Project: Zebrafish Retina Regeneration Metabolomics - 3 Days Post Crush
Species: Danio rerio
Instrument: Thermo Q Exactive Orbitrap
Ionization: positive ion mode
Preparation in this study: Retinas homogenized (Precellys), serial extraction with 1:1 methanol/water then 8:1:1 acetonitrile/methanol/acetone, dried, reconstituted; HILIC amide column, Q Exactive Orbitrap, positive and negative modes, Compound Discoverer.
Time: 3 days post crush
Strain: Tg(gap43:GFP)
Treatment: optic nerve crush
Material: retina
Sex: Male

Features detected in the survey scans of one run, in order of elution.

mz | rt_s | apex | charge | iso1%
284.160 | 407 | 2.7e5 | - | -
450.222 | 407 | 2.4e5 | 2 | 43
287.117 | 407 | 2.2e5 | - | -
333.192 | 407 | 2.0e5 | - | -
276.922 | 407 | 1.8e5 | - | -
304.161 | 407 | 1.7e5 | - | -
395.149 | 407 | 1.4e5 | - | -
572.376 | 407 | 1.3e5 | - | -
156.077 | 408 | 2.7e6 | 1 | 6
161.092 | 408 | 1.3e6 | 1 | 7
361.059 | 408 | 8.7e5 | - | -
130.053 | 408 | 6.5e5 | - | -
361.183 | 408 | 6.3e5 | - | -
144.066 | 408 | 5.9e5 | - | -
325.999 | 408 | 4.9e5 | - | -
276.155 | 408 | 4.2e5 | - | -
142.948 | 408 | 3.9e5 | - | -
347.980 | 408 | 2.9e5 | - | -
376.142 | 408 | 2.8e5 | - | -
304.017 | 408 | 2.8e5 | - | -
333.965 | 408 | 2.7e5 | - | -
225.084 | 408 | 2.4e5 | - | -
321.165 | 408 | 1.8e5 | - | -
227.139 | 408 | 1.8e5 | - | -
164.930 | 408 | 1.5e5 | - | -
256.093 | 408 | 1.3e5 | - | -
214.059 | 409 | 2.8e6 | 1 | 6
233.113 | 409 | 2.4e6 | 1 | 8
377.145 | 409 | 2.1e6 | - | -
203.103 | 409 | 1.7e6 | 1 | 9
113.071 | 409 | 1.6e6 | - | -
149.058 | 409 | 1.4e6 | - | -
131.034 | 409 | 1.4e6 | - | -
243.095 | 409 | 1.1e6 | - | -
199.088 | 409 | 9.9e5 | - | -
116.071 | 409 | 8.9e5 | - | -
186.016 | 409 | 8.3e5 | - | -
130.052 | 409 | 7.5e5 | - | -
188.035 | 409 | 7.5e5 | - | -
115.087 | 409 | 7.2e5 | - | -
149.067 | 409 | 6.1e5 | - | -
333.060 | 409 | 5.0e5 | - | -
311.983 | 409 | 4.8e5 | - | -
177.025 | 409 | 4.6e5 | - | -
206.055 | 409 | 4.0e5 | - | -
339.077 | 409 | 3.9e5 | - | -
171.017 | 409 | 3.2e5 | - | -
85.029 | 409 | 3.0e5 | - | -
114.055 | 409 | 2.9e5 | - | -
290.001 | 409 | 2.1e5 | - | -
130.054 | 409 | 2.1e5 | - | -
480.113 | 409 | 2.0e5 | - | -
75.032 | 409 | 1.9e5 | - | -
199.082 | 409 | 1.9e5 | - | -
355.042 | 409 | 1.8e5 | - | -
193.052 | 409 | 1.8e5 | - | -
260.106 | 409 | 1.4e5 | - | -
359.240 | 409 | 1.4e5 | - | -
171.070 | 410 | 1.0e6 | - | -
164.092 | 410 | 6.4e5 | - | -
177.100 | 410 | 5.6e5 | - | -
173.092 | 410 | 5.1e5 | - | -
70.066 | 410 | 4.8e5 | - | -
87.056 | 410 | 4.2e5 | - | -
116.034 | 410 | 3.7e5 | - | -
158.092 | 410 | 2.4e5 | - | -
157.170 | 410 | 1.9e5 | - | -
789.496 | 410 | 1.7e5 | - | -
349.033 | 410 | 1.4e5 | - | -
260.027 | 411 | 2.2e6 | - | -
453.101 | 411 | 2.0e6 | - | -
254.019 | 411 | 1.8e6 | - | -
167.154 | 411 | 1.5e6 | 1 | 12
127.123 | 411 | 1.1e6 | - | -
195.003 | 411 | 1.1e6 | - | -
199.069 | 411 | 7.9e5 | - | -
152.071 | 411 | 5.9e5 | - | -
306.167 | 411 | 4.9e5 | - | -
160.073 | 411 | 2.6e5 | - | -
183.113 | 411 | 2.5e5 | - | -
402.094 | 411 | 2.1e5 | - | -
270.106 | 411 | 2.0e5 | - | -
232.101 | 411 | 1.9e5 | - | -
149.027 | 411 | 1.9e5 | - | -
186.162 | 411 | 1.7e5 | - | -
198.053 | 412 | 2.2e6 | - | -
431.119 | 412 | 1.5e6 | - | -
201.087 | 412 | 1.5e6 | 1 | 10
200.103 | 412 | 1.3e6 | - | -
250.085 | 412 | 8.7e5 | - | -
112.087 | 412 | 5.1e5 | - | -
136.061 | 412 | 4.4e5 | - | -
380.112 | 412 | 3.6e5 | - | -
248.124 | 412 | 3.6e5 | - | -
373.208 | 412 | 3.5e5 | - | -
240.095 | 412 | 3.4e5 | - | -
173.021 | 412 | 3.2e5 | - | -
393.119 | 412 | 2.8e5 | - | -
272.067 | 412 | 2.6e5 | - | -
74.024 | 412 | 2.1e5 | - | -
606.187 | 412 | 2.0e5 | - | -
269.077 | 412 | 1.9e5 | - | -
206.139 | 412 | 1.4e5 | - | -
153.102 | 413 | 1.4e6 | - | -
283.140 | 413 | 1.2e6 | - | -
585.108 | 413 | 7.5e5 | - | -
433.204 | 413 | 4.6e5 | - | -
97.029 | 413 | 1.8e5 | - | -
142.098 | 413 | 1.7e5 | - | -
200.049 | 414 | 1.6e6 | 1 | 9
260.197 | 414 | 1.6e6 | 1 | 10
203.061 | 414 | 1.2e6 | 1 | 8
269.161 | 414 | 1.0e6 | 1 | 12
203.064 | 414 | 9.0e5 | 1 | 11
128.040 | 414 | 5.8e5 | - | -
251.139 | 414 | 2.1e5 | - | -
323.181 | 414 | 2.0e5 | - | -
158.075 | 414 | 1.4e5 | - | -
125.107 | 414 | 1.4e5 | - | -
79.022 | 415 | 1.3e6 | - | -
717.115 | 415 | 8.3e5 | 1 | 24
244.129 | 415 | 7.4e5 | - | -
202.060 | 415 | 6.4e5 | - | -
202.069 | 415 | 6.2e5 | - | -
229.129 | 415 | 4.9e5 | - | -
739.097 | 415 | 3.3e5 | - | -
348.059 | 415 | 2.8e5 | - | -
185.038 | 415 | 2.8e5 | - | -
141.048 | 415 | 2.5e5 | - | -
202.071 | 415 | 2.3e5 | - | -
219.097 | 416 | 3.0e6 | 1 | 8
114.066 | 416 | 1.4e6 | - | -
695.133 | 416 | 9.3e5 | 1 | 21
392.034 | 416 | 7.1e5 | 1 | 9
241.079 | 416 | 5.4e5 | - | -
202.068 | 416 | 3.4e5 | - | -
369.188 | 416 | 2.4e5 | - | -
329.206 | 416 | 1.6e5 | - | -
349.067 | 417 | 7.5e5 | - | -
204.098 | 417 | 5.7e5 | - | -
294.181 | 417 | 4.9e5 | - | -
127.032 | 417 | 4.4e5 | - | -
220.071 | 417 | 2.9e5 | - | -
224.046 | 417 | 1.8e5 | - | -
156.059 | 417 | 1.8e5 | - | -
139.015 | 417 | 1.6e5 | - | -
490.011 | 417 | 1.6e5 | - | -
136.062 | 418 | 1.3e6 | - | -
195.003 | 418 | 8.5e5 | - | -
261.144 | 418 | 5.4e5 | - | -
542.066 | 418 | 4.5e5 | - | -
347.025 | 418 | 2.5e5 | - | -
344.091 | 418 | 2.0e5 | - | -
564.048 | 418 | 1.8e5 | - | -
361.172 | 418 | 1.7e5 | - | -
531.136 | 418 | 1.7e5 | - | -
388.194 | 419 | 5.1e5 | - | -
172.144 | 419 | 2.3e5 | - | -
236.149 | 419 | 1.9e5 | - | -
407.229 | 419 | 1.7e5 | - | -
300.155 | 419 | 1.6e5 | - | -
372.190 | 419 | 1.5e5 | - | -
694.088 | 419 | 1.4e5 | - | -
173.021 | 420 | 2.5e6 | - | -
98.985 | 420 | 9.7e5 | - | -
325.043 | 420 | 9.5e5 | 1 | 10
186.087 | 420 | 3.6e5 | - | -
293.170 | 420 | 3.5e5 | - | -
349.172 | 420 | 2.7e5 | - | -
227.102 | 420 | 2.6e5 | - | -
301.114 | 420 | 1.9e5 | - | -
333.177 | 420 | 1.5e5 | - | -
177.087 | 421 | 1.4e6 | 1 | 6
309.088 | 421 | 8.5e5 | - | -
233.059 | 421 | 8.4e5 | 1 | 11
309.089 | 421 | 6.8e5 | - | -
346.047 | 421 | 6.1e5 | - | -
312.116 | 421 | 5.0e5 | 1 | 14
677.136 | 421 | 4.0e5 | 1 | 22
162.022 | 421 | 3.6e5 | - | -
446.224 | 421 | 3.4e5 | - | -
699.118 | 421 | 2.5e5 | - | -
77.022 | 421 | 2.4e5 | - | -
655.154 | 421 | 1.9e5 | - | -
106.050 | 421 | 1.7e5 | - | -
148.043 | 421 | 1.5e5 | - | -
245.059 | 421 | 1.4e5 | - | -
291.064 | 421 | 1.3e5 | - | -
215.103 | 421 | 1.2e5 | - | -
251.069 | 423 | 1.3e6 | 1 | 11
249.108 | 423 | 1.2e6 | 1 | 11
76.022 | 423 | 6.5e5 | - | -
247.129 | 423 | 5.4e5 | - | -
615.174 | 423 | 4.4e5 | - | -
637.156 | 423 | 3.4e5 | - | -
216.080 | 423 | 2.4e5 | - | -
76.021 | 423 | 1.9e5 | - | -
223.108 | 423 | 1.5e5 | - | -
248.124 | 424 | 2.4e6 | 1 | 10
230.113 | 424 | 4.9e5 | - | -
